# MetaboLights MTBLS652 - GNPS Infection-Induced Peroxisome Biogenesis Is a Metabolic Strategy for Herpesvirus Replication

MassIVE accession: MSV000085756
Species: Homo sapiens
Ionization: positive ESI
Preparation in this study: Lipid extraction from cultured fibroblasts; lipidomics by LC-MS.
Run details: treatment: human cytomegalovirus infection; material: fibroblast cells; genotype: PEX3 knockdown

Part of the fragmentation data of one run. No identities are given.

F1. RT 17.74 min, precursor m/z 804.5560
peak	m/z	intensidade
1	619.3121	999
2	786.1974	678
3	476.2973	345
4	568.1353	333
5	785.2707	230
6	550.2823	220
7	663.1359	156
8	618.7620	117
9	601.3813	82
10	603.2552	69
11	677.5846	60
12	339.3163	48
13	494.0588	48
14	519.9398	47
15	699.4944	45
16	681.2620	39
17	488.8516	38
18	621.2004	37
19	542.2391	36
20	422.3260	35
21	505.0684	32
22	504.3716	29
23	524.0640	28
24	284.9822	28
25	443.0340	27
26	473.1689	27
27	642.2861	26
28	751.8723	25
29	685.1655	25
30	549.7035	25
31	576.0160	22
32	761.2311	22
33	568.7902	21
34	744.9889	21
35	741.9592	20
36	523.0735	20

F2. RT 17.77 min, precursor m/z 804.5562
peak	m/z	intensidade
1	619.2029	999
2	786.1659	602
3	476.0832	359
4	568.1186	302
5	550.1539	177
6	663.3859	151
7	785.2016	126
8	619.7360	121
9	522.7408	82
10	786.8401	77
11	339.2151	72
12	621.5464	71
13	662.7601	62
14	761.3567	61
15	508.0388	40
16	494.0555	39
17	526.1536	39
18	542.2471	38
19	745.0951	38
20	770.6515	37
21	520.1349	37
22	601.3758	32
23	552.0050	29
24	498.3363	29
25	645.6677	28
26	340.7093	28
27	772.2287	27
28	381.0507	25
29	502.3385	25
30	686.9103	24
31	576.0887	22
32	463.4214	21
33	575.3234	20
34	632.1974	19
35	385.4131	19
36	305.1695	18

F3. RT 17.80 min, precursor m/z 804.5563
peak	m/z	intensidade
1	619.2369	999
2	786.3680	383
3	568.1268	250
4	476.0354	210
5	550.1074	123
6	785.6179	111
7	662.9946	89
8	623.0379	62
9	493.9521	60
10	663.4969	55
11	341.1939	55
12	502.3703	52
13	476.5535	51
14	339.3652	50
15	619.7866	46
16	760.5828	43
17	488.8899	42
18	785.0632	41
19	400.9715	41
20	601.1798	41
21	524.0806	37
22	520.3874	32
23	628.5798	30
24	744.3619	28
25	621.7116	28
26	761.2385	22
27	745.0087	22
28	423.9999	21
29	699.5260	21
30	607.5599	21
31	787.3574	20
32	497.9119	20
33	653.8342	20
34	548.7707	19
35	758.1103	19
36	680.7474	19

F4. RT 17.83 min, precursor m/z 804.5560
peak	m/z	intensidade
1	619.2208	999
2	786.2219	721
3	476.1168	356
4	568.1605	281
5	550.1071	273
6	785.3441	195
7	663.2812	163
8	341.2141	97
9	699.1232	78
10	494.1862	67
11	761.2433	57
12	619.8131	48
13	787.0157	42
14	744.6969	38
15	601.3763	32
16	784.8347	29
17	758.0010	29
18	745.3257	28
19	522.4656	27
20	534.1541	26
21	760.4623	25
22	770.4584	25
23	525.8907	23
24	519.9886	22
25	741.3525	20
26	524.4111	19
27	686.8126	19
28	743.8325	18
29	728.2876	17
30	768.3306	17
31	729.2324	16
32	645.6084	15
33	401.4654	15
34	597.0413	15
35	415.2668	14
36	339.3199	14

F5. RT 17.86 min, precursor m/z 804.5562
peak	m/z	intensidade
1	619.2429	999
2	786.2443	522
3	476.1392	235
4	785.5092	219
5	568.1612	195
6	550.1785	195
7	663.3619	109
8	784.9229	53
9	494.2514	50
10	757.9207	47
11	761.1697	45
12	522.2047	43
13	619.8410	41
14	621.4290	38
15	524.3465	37
16	341.1782	36
17	744.1650	36
18	502.0540	34
19	685.7018	32
20	520.2142	30
21	601.0118	29
22	699.2157	27
23	540.0933	27
24	504.3218	25
25	450.2127	23
26	385.3230	22
27	548.7758	22
28	293.3063	20
29	758.5062	19
30	770.4757	19
31	688.3455	16
32	744.9750	14
33	704.9083	14
34	354.9293	13
35	718.4631	13
36	339.0921	13

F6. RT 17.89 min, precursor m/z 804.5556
peak	m/z	intensidade
1	619.2393	999
2	786.1789	506
3	476.2397	204
4	568.2678	172
5	550.1462	160
6	785.3404	109
7	758.2200	80
8	341.3367	70
9	663.2334	64
10	494.1458	48
11	601.1715	41
12	520.1135	35
13	745.4850	33
14	621.4464	32
15	540.3900	30
16	618.5076	30
17	450.2882	29
18	757.2732	25
19	338.9940	25
20	504.1262	23
21	704.0861	22
22	761.2595	22
23	617.4867	21
24	575.3076	18
25	653.7571	17
26	767.9224	17
27	688.2486	16
28	700.2930	14
29	644.1209	14
30	488.7293	14
31	521.8780	13
32	722.5419	12
33	352.9653	12
34	279.0981	11
35	699.2780	11
36	548.6237	10

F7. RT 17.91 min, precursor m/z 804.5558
peak	m/z	intensidade
1	619.2440	999
2	786.2300	528
3	550.1381	203
4	568.1211	187
5	785.1119	152
6	476.2846	149
7	663.2008	106
8	786.8253	72
9	341.2015	69
10	758.2742	67
11	761.1340	52
12	494.2889	41
13	621.3936	38
14	745.0248	35
15	618.4053	33
16	744.1949	30
17	475.7708	30
18	417.0963	27
19	495.9969	27
20	502.0601	25
21	339.2089	25
22	488.9646	22
23	524.2471	21
24	504.2177	21
25	687.1620	20
26	540.3515	18
27	783.4921	17
28	522.3138	16
29	699.2859	15
30	743.4979	15
31	601.1223	14
32	576.0623	14
33	342.0870	13
34	508.3386	13
35	335.2012	13
36	566.1804	12

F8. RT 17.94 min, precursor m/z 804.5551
peak	m/z	intensidade
1	619.2819	999
2	786.1827	599
3	476.1953	271
4	568.3024	238
5	550.2327	189
6	785.2363	86
7	663.0380	77
8	494.2525	65
9	341.2551	63
10	618.6506	54
11	621.2239	53
12	526.1282	47
13	567.7906	45
14	338.9971	44
15	758.1711	42
16	520.0695	42
17	745.2662	38
18	620.5744	32
19	521.9874	28
20	732.0900	23
21	712.1757	19
22	539.9869	19
23	761.3029	17
24	450.4830	17
25	576.2009	16
26	317.1320	15
27	723.6238	15
28	302.9467	14
29	645.1874	14
30	415.0840	14
31	744.6263	14
32	786.7728	13
33	365.9587	13
34	524.3848	13
35	772.2789	12
36	329.3593	12

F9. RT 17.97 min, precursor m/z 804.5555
peak	m/z	intensidade
1	619.1874	999
2	786.2379	479
3	476.1365	314
4	550.1757	246
5	785.5414	170
6	567.8071	120
7	568.3203	114
8	758.2530	105
9	488.9129	98
10	784.9330	89
11	663.1625	81
12	494.2239	65
13	621.2781	38
14	761.2505	37
15	745.3669	33
16	727.1809	33
17	503.8990	32
18	576.0865	25
19	341.0564	25
20	579.0686	24
21	619.7667	23
22	549.6715	22
23	504.4042	22
24	540.4786	22
25	339.2927	19
26	524.1376	19
27	677.4935	18
28	523.1043	18
29	662.4361	17
30	261.1997	17
31	744.4129	17
32	601.1956	16
33	450.3298	16
34	522.2247	16
35	699.3324	16
36	506.0308	15

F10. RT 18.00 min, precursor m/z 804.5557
peak	m/z	intensidade
1	619.1909	999
2	786.1092	720
3	476.2485	374
4	568.1917	309
5	550.1180	284
6	663.2936	239
7	758.3129	185
8	786.6362	148
9	619.7748	140
10	540.2236	69
11	494.0303	69
12	785.1279	68
13	522.1217	68
14	548.8624	61
15	505.3982	55
16	339.1057	52
17	504.1473	49
18	450.3931	47
19	621.3535	47
20	744.2354	43
21	520.3419	42
22	575.4269	42
23	436.2738	40
24	699.0387	40
25	662.2604	36
26	757.0142	33
27	780.7044	32
28	341.2966	28
29	761.0365	25
30	770.6135	25
31	576.3301	23
32	761.5556	22
33	526.1997	20
34	517.5048	20
35	687.5313	19
36	617.9456	17

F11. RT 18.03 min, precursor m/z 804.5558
peak	m/z	intensidade
1	619.2945	999
2	786.2791	819
3	476.2474	455
4	568.1824	368
5	785.3629	280
6	550.1230	277
7	663.3284	183
8	618.7294	128
9	758.2871	117
10	494.1882	113
11	744.1068	99
12	761.0536	75
13	475.6602	70
14	548.9745	68
15	621.2473	67
16	341.1577	64
17	504.1855	62
18	522.0849	57
19	524.0398	45
20	770.6879	38
21	744.9609	35
22	609.1999	29
23	662.2238	28
24	689.9113	28
25	502.3266	27
26	339.1306	23
27	540.5347	23
28	438.3248	23
29	651.3132	22
30	603.2461	21
31	525.9612	20
32	488.8415	19
33	523.3320	19
34	505.5399	18
35	432.7844	18
36	524.5914	18

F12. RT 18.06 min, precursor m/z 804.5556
peak	m/z	intensidade
1	619.2297	999
2	786.2335	570
3	476.1443	345
4	550.1101	326
5	568.1740	316
6	785.2682	201
7	758.1453	138
8	663.3364	125
9	522.0468	101
10	494.0996	93
11	745.0136	92
12	601.2762	58
13	540.1348	56
14	621.5706	45
15	524.3412	38
16	621.0312	37
17	414.9899	36
18	505.1991	36
19	504.2046	34
20	744.4584	33
21	743.1962	24
22	681.4862	23
23	451.3718	23
24	768.4940	22
25	645.3616	22
26	445.5155	21
27	311.1983	21
28	767.1221	20
29	450.3498	19
30	341.0239	19
31	759.2089	19
32	761.2896	19
33	417.3104	19
34	429.0422	18
35	647.1212	16
36	770.6131	16

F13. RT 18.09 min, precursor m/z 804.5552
peak	m/z	intensidade
1	619.2553	999
2	786.2241	799
3	568.2616	518
4	476.1596	388
5	550.2606	276
6	785.0822	249
7	663.2076	174
8	618.6463	121
9	745.3705	99
10	488.5926	90
11	494.1682	86
12	744.2166	78
13	341.2877	75
14	621.4330	74
15	758.4747	70
16	786.9517	63
17	699.3800	45
18	615.6543	44
19	717.1506	41
20	697.6663	40
21	542.4717	38
22	502.2442	34
23	503.9958	32
24	523.1192	29
25	770.2401	27
26	428.9026	26
27	549.1401	26
28	414.7186	25
29	522.3280	23
30	505.2835	22
31	627.2061	22
32	418.2924	21
33	497.0184	18
34	342.2017	18
35	644.3667	18
36	417.3627	18

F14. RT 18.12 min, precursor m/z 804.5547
peak	m/z	intensidade
1	786.2521	999
2	619.5093	821
3	618.9719	810
4	568.0999	628
5	476.2424	453
6	550.2040	309
7	785.4537	255
8	758.2684	167
9	621.3135	120
10	540.4159	83
11	663.1940	73
12	505.4254	73
13	784.7514	73
14	524.1808	69
15	339.2543	68
16	494.0790	68
17	744.7575	68
18	768.5756	66
19	450.0195	62
20	761.2975	59
21	522.1998	51
22	465.1328	51
23	727.9887	49
24	520.1388	41
25	548.5719	41
26	787.4461	39
27	573.6362	38
28	760.5021	32
29	757.6279	30
30	776.1085	28
31	622.4127	28
32	539.8680	28
33	543.2061	27
34	723.3634	27
35	504.2823	26
36	447.9487	24

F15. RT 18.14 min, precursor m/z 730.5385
peak	m/z	intensidade
1	476.2034	999
2	494.1076	596
3	589.0309	109
4	547.1934	91
5	670.0662	52
6	477.2931	36
7	668.8256	32
8	518.2411	30
9	711.5503	29
10	478.1631	27
11	493.4038	23
12	339.3337	19
13	364.3788	16
14	522.0411	16
15	411.3336	16
16	696.2185	16
17	710.4487	14
18	504.1611	14
19	417.2415	12
20	353.2412	12
21	283.0885	12
22	547.7451	11
23	464.1650	11
24	629.6139	11
25	712.3734	10
26	679.7212	10

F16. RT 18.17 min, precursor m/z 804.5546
peak	m/z	intensidade
1	786.2568	999
2	476.1814	676
3	619.2274	596
4	568.0447	431
5	550.2683	429
6	785.2828	336
7	758.1638	145
8	663.4375	141
9	621.4520	131
10	494.1623	95
11	618.7169	95
12	744.1566	73
13	478.3058	58
14	780.1272	50
15	761.2807	46
16	504.2971	45
17	523.2700	45
18	699.3507	43
19	720.2205	38
20	619.8580	38
21	326.9037	37
22	355.1735	37
23	662.7476	37
24	743.4549	33
25	528.2445	30
26	784.7684	29
27	385.0803	29
28	692.3684	29
29	625.0286	28
30	601.2524	27
31	483.0842	27
32	760.6667	27
33	417.4020	26
34	637.5881	25
35	547.0371	25
36	745.4182	25

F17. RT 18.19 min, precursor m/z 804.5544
peak	m/z	intensidade
1	786.1450	999
2	619.2477	631
3	476.1724	404
4	568.0602	353
5	550.1992	270
6	785.2092	220
7	494.2108	148
8	743.9541	142
9	744.6671	137
10	663.1722	91
11	758.3528	91
12	786.7254	64
13	621.3766	62
14	618.3466	52
15	524.2094	50
16	745.3349	50
17	311.3261	41
18	601.1938	40
19	520.4633	36
20	417.2414	31
21	772.5141	28
22	741.1267	28
23	603.0069	27
24	480.2872	27
25	491.2849	26
26	519.7653	24
27	433.2393	23
28	769.9424	23
29	698.3763	22
30	549.4515	21
31	504.4469	20
32	548.9429	20
33	699.4829	20
34	662.2798	19
35	522.2769	17
36	505.0412	17

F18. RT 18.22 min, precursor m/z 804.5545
peak	m/z	intensidade
1	786.2117	999
2	619.1849	699
3	476.1463	519
4	785.2471	457
5	568.2366	435
6	550.2133	300
7	744.1159	197
8	494.0623	123
9	758.2828	107
10	523.1028	74
11	744.9783	59
12	761.1889	56
13	524.1014	55
14	522.2828	42
15	488.7404	39
16	717.4631	38
17	504.0832	35
18	621.2476	33
19	663.3970	30
20	505.3175	30
21	662.6688	29
22	768.1187	28
23	618.2829	27
24	339.3283	26
25	293.2040	26
26	698.4645	23
27	311.1178	21
28	622.2957	20
29	566.0497	19
30	390.1116	19
31	686.9626	18
32	770.6072	17
33	355.1232	17
34	547.3781	17
35	770.0551	16
36	548.6017	15

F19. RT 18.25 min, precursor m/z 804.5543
peak	m/z	intensidade
1	786.2456	999
2	619.1840	531
3	785.3312	500
4	550.2607	439
5	476.1755	416
6	744.0579	342
7	568.2026	284
8	493.9734	151
9	758.4125	127
10	745.3290	120
11	621.2098	108
12	502.3685	96
13	662.5623	69
14	522.3491	65
15	620.3953	63
16	744.7603	63
17	523.7172	62
18	525.8536	60
19	768.5029	44
20	505.1631	44
21	504.0760	44
22	663.4053	44
23	752.3786	43
24	770.6263	43
25	524.2743	41
26	761.1724	35
27	400.8168	34
28	548.5761	28
29	533.6655	28
30	477.0522	26
31	787.9908	25
32	281.0358	23
33	743.1725	22
34	488.5403	22
35	787.2597	22
36	542.3178	20

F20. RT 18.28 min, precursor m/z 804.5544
peak	m/z	intensidade
1	786.2999	999
2	619.1228	635
3	476.1989	385
4	785.4520	371
5	550.2862	366
6	568.2013	352
7	744.1246	329
8	745.3013	206
9	758.2243	154
10	494.1287	122
11	620.2609	94
12	757.2017	93
13	784.8502	88
14	621.1147	75
15	743.2925	50
16	488.8562	47
17	618.5309	45
18	523.2412	38
19	761.1820	38
20	339.1781	37
21	548.5496	33
22	663.4136	30
23	448.2033	29
24	524.5095	27
25	474.9935	26
26	522.3497	26
27	505.2684	25
28	770.8912	23
29	478.3505	23
30	576.2086	23
31	617.6633	20
32	698.4630	20
33	450.7791	20
34	770.1299	19
35	768.3775	18
36	401.0042	18

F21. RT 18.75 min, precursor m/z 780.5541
peak	m/z	intensidade
1	526.1671	999
2	476.2117	668
3	494.2827	658
4	639.0995	608
5	721.0729	379
6	544.0920	361
7	597.1575	329
8	493.7604	192
9	719.7189	187
10	639.6748	185
11	720.4288	144
12	762.1061	137
13	500.0145	107
14	450.4082	104
15	550.7676	101
16	638.3015	99
17	570.3270	87
18	721.6202	71
19	692.3239	51
20	761.2445	50
21	504.2715	47
22	508.1116	46
23	663.2058	46
24	467.9944	41
25	567.9606	41
26	617.1101	38
27	737.3728	37
28	552.4520	36
29	383.0529	35
30	524.4470	35
31	442.1314	33
32	520.0979	32
33	285.2137	31
34	742.1917	30
35	420.0520	30
36	341.1977	27

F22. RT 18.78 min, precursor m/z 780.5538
peak	m/z	intensidade
1	526.1163	999
2	494.1531	853
3	639.3175	664
4	476.2697	596
5	720.0959	387
6	638.1177	240
7	468.1176	203
8	720.7838	174
9	662.8507	146
10	597.2657	142
11	544.2048	131
12	301.1206	122
13	732.7666	110
14	771.5012	109
15	587.5026	107
16	661.4545	92
17	762.9109	84
18	551.2373	79
19	522.3312	75
20	481.9646	74
21	606.8440	72
22	692.2679	69
23	552.2401	65
24	746.1750	61
25	596.2953	60
26	496.3047	59
27	500.1568	58
28	313.1939	56
29	717.2249	52
30	737.4228	52
31	752.6420	45
32	608.1964	40
33	502.4225	34
34	247.2491	32
35	749.1934	32
36	662.1992	31

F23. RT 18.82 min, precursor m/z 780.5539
peak	m/z	intensidade
1	526.1797	999
2	720.1163	705
3	494.0899	639
4	476.1311	451
5	639.2114	424
6	597.3837	141
7	721.0209	128
8	525.5717	113
9	544.0371	93
10	570.1678	79
11	661.7596	75
12	763.2769	74
13	693.3502	68
14	449.9572	64
15	363.0884	61
16	711.5485	53
17	484.1636	53
18	416.8245	50
19	680.2414	49
20	498.2557	47
21	544.5756	47
22	712.5110	45
23	402.3129	41
24	548.5965	41
25	468.2188	41
26	448.9182	40
27	638.6611	38
28	719.2261	38
29	524.3322	35
30	762.3701	32
31	492.1214	32
32	500.2923	30
33	574.4583	28
34	526.9767	27
35	441.8445	27
36	596.1564	27

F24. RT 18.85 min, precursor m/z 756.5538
peak	m/z	intensidade
1	520.2969	999
2	476.1321	977
3	502.2007	917
4	494.0728	781
5	697.2075	223
6	615.1362	221
7	696.2838	125
8	573.3057	114
9	446.4831	89
10	473.2415	85
11	668.9709	83
12	519.7048	81
13	450.3723	75
14	572.6919	72
15	546.0964	66
16	709.8889	58
17	527.6390	57
18	445.7755	56
19	737.7170	54
20	549.4621	46
21	545.0626	44
22	492.1173	42
23	505.3055	41
24	713.6780	40
25	597.3283	37
26	621.5358	36
27	504.2626	35
28	614.3923	31
29	599.4022	29
30	451.0716	28
31	615.6955	27
32	695.3699	24
33	339.1783	23
34	479.0757	22
35	285.1748	22
36	257.7794	21

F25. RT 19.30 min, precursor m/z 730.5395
peak	m/z	intensidade
1	476.1448	999
2	494.0977	966
3	478.3081	300
4	474.1684	272
5	547.4503	129
6	546.9371	99
7	502.3260	96
8	468.2124	92
9	448.1037	91
10	450.1292	82
11	313.2965	73
12	519.9769	71
13	492.4449	68
14	534.3279	65
15	670.4904	64
16	588.9859	59
17	695.6097	49
18	605.5543	48
19	587.6476	45
20	711.4838	45
21	282.9753	41
22	683.9141	40
23	669.2200	37
24	712.6797	34
25	521.7259	32
26	339.3797	32
27	718.9691	27
28	496.3492	25
29	573.2154	24
30	311.2878	19
31	693.7049	14
32	504.1310	14
33	381.3640	11
34	233.2415	10

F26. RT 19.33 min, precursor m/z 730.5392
peak	m/z	intensidade
1	476.1205	999
2	494.1488	604
3	496.1864	158
4	474.0987	154
5	547.2244	132
6	478.1236	131
7	449.9158	114
8	520.2005	99
9	502.2136	96
10	468.1368	85
11	522.3523	81
12	492.1524	68
13	671.0974	61
14	468.7179	40
15	712.5251	35
16	587.0066	34
17	535.8214	32
18	582.0729	32
19	617.2247	30
20	551.5067	30
21	456.8497	26
22	589.2798	26
23	642.7997	23
24	245.0125	22
25	447.8654	21
26	475.2534	19
27	666.2204	17
28	680.9337	14
29	339.1552	13
30	348.1587	12
31	504.4240	12
32	417.1208	11
33	448.4300	11

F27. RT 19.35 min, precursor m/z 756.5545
peak	m/z	intensidade
1	476.1141	999
2	502.1151	832
3	494.0084	628
4	520.0455	606
5	504.0925	278
6	522.1179	196
7	615.3541	196
8	474.1734	180
9	573.1760	165
10	697.2014	155
11	468.2670	142
12	695.9320	126
13	502.7368	106
14	501.6096	103
15	546.2466	90
16	549.2364	90
17	741.9398	80
18	450.1413	71
19	629.7704	50
20	492.0560	45
21	419.0264	42
22	476.8194	35
23	613.9758	35
24	483.1794	33
25	737.7919	33
26	598.3494	32
27	524.0070	30
28	438.1308	25
29	418.1772	24
30	520.6068	24
31	711.1406	23
32	541.8535	20
33	626.5315	20
34	668.8246	19
35	661.2553	18
36	494.7016	12

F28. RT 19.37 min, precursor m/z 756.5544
peak	m/z	intensidade
1	476.2451	999
2	494.0744	858
3	502.0830	650
4	520.2117	509
5	492.1866	267
6	474.1249	255
7	573.3290	196
8	627.4222	138
9	738.6733	131
10	696.7148	125
11	416.9688	117
12	614.7214	114
13	546.3130	107
14	528.3917	102
15	468.1217	87
16	669.0986	76
17	658.1679	69
18	571.6080	67
19	522.1240	58
20	572.7954	55
21	393.0598	54
22	450.2841	49
23	740.5782	38
24	311.0404	37
25	615.6936	37
26	732.7896	36
27	697.3824	33
28	695.6737	32
29	374.8172	26
30	470.6877	23
31	440.8180	22
32	263.1496	22
33	611.8018	22
34	606.1404	17
35	545.7468	16
36	494.6667	15

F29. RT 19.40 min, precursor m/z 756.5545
peak	m/z	intensidade
1	476.1334	999
2	502.0820	633
3	494.0783	561
4	520.0742	407
5	573.2717	338
6	697.3419	138
7	468.2180	112
8	474.1253	103
9	504.1097	96
10	669.2515	88
11	593.6888	63
12	492.0685	62
13	522.4699	56
14	658.4619	53
15	546.3066	50
16	450.9952	47
17	502.7847	46
18	626.2775	45
19	693.4346	43
20	604.4473	40
21	710.2404	33
22	687.5173	31
23	568.5334	31
24	600.4033	31
25	584.3180	30
26	379.1487	28
27	521.9518	28
28	448.4888	24
29	696.7484	24
30	503.3452	23
31	671.3320	23
32	389.0496	17
33	518.6328	17
34	489.9514	17
35	597.0450	17
36	410.3003	16

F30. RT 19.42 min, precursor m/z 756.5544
peak	m/z	intensidade
1	476.2987	999
2	502.1193	817
3	494.1459	496
4	520.2316	396
5	522.0677	178
6	504.1544	113
7	615.2274	105
8	627.3984	105
9	443.0683	95
10	450.1357	81
11	697.1385	77
12	549.5106	72
13	573.3535	68
14	669.3005	64
15	527.9327	63
16	417.4383	57
17	546.1877	57
18	572.2482	46
19	392.8374	45
20	713.2588	42
21	519.3356	37
22	696.2672	36
23	474.6873	35
24	502.7189	35
25	472.2534	30
26	622.2233	29
27	473.6834	29
28	491.9718	29
29	477.1722	28
30	416.9320	28
31	475.5473	26
32	492.5761	25
33	709.9147	24
34	528.4462	23
35	571.1229	23
36	604.8475	19

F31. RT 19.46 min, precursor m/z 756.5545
peak	m/z	intensidade
1	476.2289	999
2	502.1703	921
3	494.1755	823
4	520.1340	763
5	528.1339	280
6	615.1285	271
7	573.2941	258
8	474.0940	199
9	522.3101	141
10	504.2440	110
11	546.1262	105
12	733.1992	101
13	738.0286	92
14	450.4487	85
15	664.1883	75
16	574.3489	61
17	723.8098	61
18	658.2244	60
19	697.4324	58
20	491.3152	56
21	614.1451	47
22	477.2485	47
23	443.3766	43
24	627.4681	42
25	467.8670	40
26	216.0443	39
27	524.9138	32
28	398.7231	28
29	311.0039	28
30	549.4163	27
31	388.0266	25
32	642.0709	23
33	571.4245	20
34	695.1169	19
35	499.1375	19
36	362.9888	19

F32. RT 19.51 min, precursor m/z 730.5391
peak	m/z	intensidade
1	476.1922	999
2	494.1073	610
3	496.0565	335
4	474.2536	199
5	492.2574	157
6	450.2158	131
7	468.3342	121
8	478.1904	103
9	502.2395	101
10	589.2801	78
11	520.1201	61
12	670.2165	52
13	603.8604	51
14	504.2757	49
15	448.0938	47
16	696.6027	47
17	713.4194	37
18	392.1324	36
19	418.0832	34
20	629.3617	33
21	521.8745	32
22	547.1470	31
23	419.0045	30
24	710.8154	29
25	666.7138	29
26	564.0605	24
27	390.4177	22
28	667.7929	18
29	464.1408	18
30	466.0634	17
31	522.5494	17
32	294.0887	17
33	310.2955	15
34	451.1504	15
35	417.0677	11

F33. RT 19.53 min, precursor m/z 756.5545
peak	m/z	intensidade
1	502.1346	999
2	476.0763	959
3	520.0727	569
4	494.2863	473
5	522.3103	363
6	615.2829	318
7	573.3182	252
8	504.3364	224
9	492.3284	139
10	473.9623	112
11	669.2913	108
12	446.2630	97
13	613.9346	83
14	616.3428	80
15	719.5155	67
16	696.2242	61
17	493.7761	59
18	468.1139	58
19	478.3988	58
20	528.3868	52
21	697.2901	47
22	449.9699	45
23	548.9796	44
24	310.9318	41
25	629.6209	41
26	490.2746	39
27	474.5147	38
28	614.4573	37
29	574.3284	26
30	731.2785	23
31	503.7967	22
32	267.8857	20
33	518.1882	15
34	520.8319	13
35	395.8375	12
36	622.0934	12

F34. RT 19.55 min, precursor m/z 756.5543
peak	m/z	intensidade
1	476.1411	999
2	502.1660	770
3	520.1652	556
4	494.1745	339
5	474.2253	330
6	573.2596	300
7	669.3149	282
8	504.2295	167
9	697.2526	155
10	467.9777	133
11	635.3345	104
12	501.3517	72
13	492.1492	72
14	726.3109	59
15	589.3367	52
16	450.1345	48
17	528.8176	47
18	549.4918	46
19	748.1121	45
20	464.4612	40
21	713.2385	40
22	658.4909	38
23	642.1526	36
24	522.1082	33
25	443.4160	30
26	572.6451	26
27	448.8977	24
28	489.8426	23
29	615.4056	20
30	614.4254	18
31	546.3494	18
32	313.0128	17
33	571.3909	16
34	529.3436	14
35	709.8920	14
36	528.1168	14

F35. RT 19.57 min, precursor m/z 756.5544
peak	m/z	intensidade
1	476.0744	999
2	502.1661	789
3	520.1529	712
4	494.1616	711
5	522.0836	378
6	474.4105	349
7	719.8019	197
8	573.1727	193
9	504.3261	176
10	697.2075	165
11	615.1600	153
12	549.3166	121
13	450.3183	120
14	492.2324	116
15	528.1216	107
16	446.1008	100
17	467.9444	100
18	669.4728	97
19	738.5545	92
20	630.7495	81
21	473.8783	72
22	726.3227	70
23	571.1129	70
24	500.0440	69
25	548.5785	65
26	503.8053	65
27	696.6082	49
28	692.5475	47
29	476.7986	46
30	440.4384	41
31	245.0344	37
32	519.5398	35
33	649.5034	30
34	572.6216	28
35	273.0014	28
36	507.4144	24

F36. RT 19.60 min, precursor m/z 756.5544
peak	m/z	intensidade
1	502.0979	999
2	476.1326	664
3	520.0568	420
4	494.2796	345
5	474.1517	212
6	573.5757	199
7	504.1677	196
8	522.1920	181
9	696.3187	175
10	669.1372	152
11	614.4404	144
12	493.7458	143
13	468.2139	143
14	546.0644	133
15	628.1150	109
16	697.0637	85
17	528.2096	82
18	490.3882	81
19	709.2072	76
20	615.0800	74
21	377.9401	72
22	518.2758	61
23	450.3983	60
24	735.8214	55
25	520.5754	51
26	492.1313	46
27	709.9531	46
28	311.2791	44
29	475.5286	43
30	496.2618	38
31	547.2193	36
32	524.4261	33
33	737.0007	26
34	610.0684	22
35	596.4131	22
36	339.1619	21

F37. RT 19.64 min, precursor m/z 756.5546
peak	m/z	intensidade
1	502.1268	999
2	476.1486	903
3	494.1342	666
4	520.2100	514
5	474.0499	437
6	573.2867	256
7	492.1424	218
8	478.1908	193
9	311.0188	189
10	522.1266	171
11	669.2508	164
12	549.2922	130
13	615.3277	110
14	489.9923	95
15	614.1570	91
16	504.2183	91
17	286.1235	64
18	401.4571	60
19	571.5116	57
20	468.1877	57
21	697.2294	55
22	518.3141	53
23	528.2599	45
24	450.3405	44
25	619.9569	41
26	546.1427	41
27	418.0012	35
28	696.6221	35
29	420.1560	35
30	496.3058	35
31	742.4125	33
32	613.3187	29
33	738.6389	28
34	339.0450	27
35	712.3838	27
36	435.5193	27

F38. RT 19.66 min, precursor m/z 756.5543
peak	m/z	intensidade
1	476.1057	999
2	502.1552	751
3	494.1795	710
4	520.1821	359
5	573.0696	269
6	504.1871	255
7	522.1587	216
8	528.2139	172
9	615.3779	156
10	491.9804	153
11	467.9552	149
12	669.0978	142
13	450.2698	108
14	549.3221	108
15	510.3198	96
16	696.4401	82
17	697.1259	59
18	493.1303	55
19	614.2179	54
20	448.0569	52
21	474.2573	49
22	476.6856	48
23	504.7455	48
24	738.1126	45
25	495.6850	42
26	518.3663	41
27	416.7970	38
28	443.2509	36
29	435.3441	33
30	462.3340	30
31	523.1758	27
32	634.1587	26
33	663.9463	24
34	692.1458	22
35	626.5263	17
36	479.1727	12

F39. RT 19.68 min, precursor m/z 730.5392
peak	m/z	intensidade
1	680.4768	999
2	476.1636	459
3	474.1669	260
4	494.2289	245
5	681.0221	243
6	478.1480	223
7	496.0123	173
8	236.9460	167
9	502.2093	111
10	589.1946	74
11	522.2050	60
12	547.4207	57
13	491.7321	52
14	612.4782	51
15	492.3075	45
16	520.2148	44
17	504.3841	40
18	468.3267	39
19	370.4162	39
20	671.2679	36
21	450.1695	36
22	448.2538	35
23	586.2586	25
24	530.4388	24
25	662.0886	24
26	697.6312	23
27	361.1116	22
28	566.9257	19
29	313.2935	16
30	463.9924	15
31	712.1221	15
32	601.5359	15
33	575.4686	14
34	480.2286	14
35	684.7433	14
36	666.4327	13

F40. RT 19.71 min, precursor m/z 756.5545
peak	m/z	intensidade
1	502.0961	999
2	476.0960	928
3	494.1470	696
4	504.3900	563
5	520.0044	543
6	573.2200	268
7	549.1252	251
8	520.5148	248
9	668.8846	239
10	473.8775	186
11	528.1497	185
12	654.6771	134
13	522.2837	132
14	669.5709	112
15	675.3392	103
16	450.2120	100
17	495.9369	100
18	521.7724	97
19	571.4793	85
20	546.2494	84
21	468.4470	75
22	478.2656	72
23	572.5511	71
24	469.2152	68
25	615.7287	62
26	696.8880	61
27	615.1827	60
28	538.7477	54
29	338.8738	51
30	655.7259	51
31	414.9147	49
32	634.3835	48
33	368.0548	41
34	524.0681	40
35	467.5087	38
36	657.9622	37
